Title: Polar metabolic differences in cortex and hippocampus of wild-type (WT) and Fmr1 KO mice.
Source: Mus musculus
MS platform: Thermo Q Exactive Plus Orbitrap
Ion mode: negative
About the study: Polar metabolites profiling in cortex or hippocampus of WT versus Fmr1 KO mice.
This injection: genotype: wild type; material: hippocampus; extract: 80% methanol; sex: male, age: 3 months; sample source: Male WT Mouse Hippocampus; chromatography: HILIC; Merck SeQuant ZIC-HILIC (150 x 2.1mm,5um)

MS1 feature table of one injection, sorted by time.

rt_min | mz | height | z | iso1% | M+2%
1.80 | 311.223 | 5.9e4 | - | - | -
1.80 | 209.118 | 5.9e4 | - | - | -
1.80 | 85.028 | 5.1e4 | - | - | -
1.80 | 255.274 | 4.1e4 | - | - | -
1.80 | 254.249 | 3.2e4 | - | - | -
1.81 | 409.236 | 2.3e5 | - | - | -
1.81 | 315.196 | 2.3e5 | - | - | -
1.81 | 598.309 | 1.2e5 | - | - | -
1.81 | 584.357 | 8.7e4 | 1 | 43 | -
1.81 | 356.172 | 5.6e4 | - | - | -
1.81 | 496.268 | 5.0e4 | - | - | -
1.81 | 423.275 | 3.5e4 | - | - | -
1.81 | 272.096 | 3.3e4 | - | - | -
1.83 | 721.681 | 3.2e5 | - | - | -
1.83 | 572.293 | 2.4e5 | - | - | -
1.83 | 124.050 | 1.0e5 | - | - | -
1.83 | 169.122 | 1.0e5 | - | - | -
1.83 | 172.062 | 9.4e4 | - | - | -
1.83 | 191.107 | 6.7e4 | - | - | -
1.83 | 582.342 | 6.7e4 | - | - | -
1.83 | 80.374 | 6.0e4 | - | - | -
1.83 | 367.213 | 5.9e4 | - | - | -
1.83 | 115.039 | 5.8e4 | - | - | -
1.83 | 187.133 | 5.3e4 | - | - | -
1.83 | 81.338 | 4.7e4 | - | - | -
1.83 | 220.146 | 4.3e4 | - | - | -
1.83 | 329.190 | 3.6e4 | - | - | -
1.83 | 242.212 | 3.0e4 | - | - | -
1.83 | 478.294 | 4.2e4 | - | - | -
1.83 | 595.289 | 4.1e4 | - | - | -
1.83 | 518.298 | 3.7e4 | - | - | -
1.83 | 494.325 | 3.6e4 | - | - | -
1.83 | 453.283 | 3.4e4 | - | - | -
1.85 | 80.300 | 2.0e5 | - | - | -
1.85 | 213.149 | 1.3e5 | - | - | -
1.85 | 189.055 | 1.3e5 | - | - | -
1.85 | 199.133 | 9.4e4 | - | - | -
1.85 | 270.208 | 7.7e4 | - | - | -
1.85 | 329.233 | 7.3e4 | - | - | -
1.85 | 154.086 | 5.9e4 | - | - | -
1.85 | 223.134 | 5.4e4 | - | - | -
1.85 | 165.091 | 5.4e4 | - | - | -
1.85 | 241.155 | 5.4e4 | - | - | -
1.85 | 267.160 | 4.5e4 | - | - | -
1.85 | 257.139 | 4.0e4 | - | - | -
1.85 | 250.145 | 3.7e4 | - | - | -
1.86 | 249.113 | 2.9e5 | 1 | 17 | -
1.86 | 241.144 | 4.1e4 | - | - | -
1.86 | 356.244 | 2.9e4 | - | - | -
1.88 | 165.040 | 2.7e5 | - | - | -
1.88 | 155.107 | 1.4e5 | - | - | -
1.88 | 185.117 | 1.1e5 | - | - | -
1.88 | 273.134 | 5.9e4 | - | - | -
1.88 | 229.144 | 4.7e4 | - | - | -
1.88 | 351.254 | 3.9e4 | - | - | -
1.88 | 234.696 | 3.5e4 | - | - | -
1.88 | 406.148 | 1.6e5 | 1 | 20 | -
1.88 | 221.081 | 1.1e5 | - | - | -
1.88 | 253.039 | 3.2e4 | - | - | -
1.90 | 201.113 | 3.0e5 | - | - | -
1.90 | 354.237 | 8.2e4 | - | - | -
1.90 | 113.060 | 7.3e4 | - | - | -
1.90 | 219.602 | 6.5e4 | - | - | -
1.90 | 215.165 | 5.8e4 | - | - | -
1.90 | 137.060 | 5.4e4 | - | - | -
1.90 | 735.414 | 5.4e4 | - | - | -
1.90 | 283.155 | 4.0e4 | - | - | -
1.90 | 149.009 | 4.0e4 | - | - | -
1.90 | 226.181 | 3.1e4 | - | - | -
1.91 | 228.089 | 3.3e4 | - | - | -
1.91 | 558.332 | 3.1e4 | - | - | -
1.92 | 92.024 | 1.6e5 | - | - | -
1.92 | 124.050 | 1.1e5 | - | - | -
1.92 | 146.071 | 8.5e4 | - | - | -
1.92 | 153.091 | 8.1e4 | - | - | -
1.92 | 155.070 | 7.7e4 | - | - | -
1.92 | 127.112 | 7.7e4 | - | - | -
1.92 | 98.023 | 6.9e4 | - | - | -
1.92 | 189.077 | 6.7e4 | - | - | -
1.92 | 149.046 | 6.6e4 | - | - | -
1.92 | 114.018 | 6.5e4 | - | - | -
1.92 | 187.062 | 6.4e4 | - | - | -
1.92 | 95.024 | 5.8e4 | - | - | -
1.92 | 116.927 | 5.1e4 | - | - | -
1.92 | 164.115 | 5.0e4 | - | - | -
1.92 | 137.035 | 4.7e4 | - | - | -
1.92 | 134.071 | 4.4e4 | - | - | -
1.92 | 341.127 | 4.4e4 | - | - | -
1.92 | 151.050 | 4.3e4 | - | - | -
1.92 | 167.057 | 3.7e4 | - | - | -
1.93 | 440.211 | 5.6e4 | - | - | -
1.95 | 171.067 | 2.1e5 | - | - | -
1.95 | 131.035 | 2.1e5 | - | - | -
1.95 | 157.051 | 2.0e5 | - | - | -
1.95 | 328.213 | 1.4e5 | - | - | -
1.95 | 133.051 | 1.4e5 | - | - | -
1.95 | 147.067 | 1.3e5 | - | - | -
1.95 | 107.043 | 1.2e5 | - | - | -
1.95 | 141.091 | 1.1e5 | - | - | -
1.95 | 288.091 | 1.1e5 | 1 | 17 | -
